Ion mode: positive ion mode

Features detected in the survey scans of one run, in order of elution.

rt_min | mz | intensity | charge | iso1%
7.30 | 112.960 | 1.4e1 | - | -
7.31 | 102.091 | 9.1e0 | - | -
7.31 | 158.005 | 1.5e1 | - | -
7.31 | 149.958 | 6.1e0 | - | -
7.32 | 115.968 | 1.6e1 | - | -
7.32 | 102.019 | 8.1e0 | - | -
7.32 | 141.002 | 6.1e0 | - | -
7.33 | 117.964 | 8.1e0 | - | -
7.34 | 111.988 | 2.3e1 | - | -
7.35 | 144.975 | 6.3e0 | - | -
7.36 | 111.517 | 8.1e0 | - | -
7.36 | 491.161 | 3.0e0 | - | -
7.36 | 160.970 | 2.0e0 | - | -
7.37 | 130.011 | 7.1e0 | - | -
7.37 | 131.973 | 4.1e0 | - | -
7.37 | 110.525 | 4.1e0 | - | -
7.39 | 473.145 | 6.1e0 | - | -
7.40 | 142.997 | 2.0e0 | - | -
7.41 | 165.990 | 6.1e0 | - | -
7.42 | 110.020 | 2.6e1 | - | -
7.42 | 158.009 | 1.5e1 | - | -
7.42 | 112.518 | 5.1e0 | - | -
7.44 | 111.983 | 2.6e1 | - | -
7.44 | 224.002 | 3.9e0 | - | -
7.45 | 156.968 | 1.3e1 | - | -
7.46 | 100.012 | 5.1e0 | - | -
7.47 | 160.966 | 5.8e0 | - | -
7.47 | 147.966 | 5.1e0 | - | -
7.47 | 391.303 | 4.1e0 | - | -
7.48 | 112.017 | 3.1e1 | - | -
7.48 | 115.968 | 1.4e1 | - | -
7.48 | 262.863 | 4.1e0 | - | -
7.48 | 253.904 | 2.0e0 | - | -
7.48 | 111.519 | 1.2e1 | - | -
7.49 | 165.131 | 2.0e1 | - | -
7.49 | 323.080 | 1.7e1 | - | -
7.49 | 147.117 | 1.6e1 | - | -
7.49 | 145.931 | 1.4e1 | - | -
7.49 | 113.017 | 8.1e0 | - | -
7.49 | 242.897 | 3.0e0 | - | -
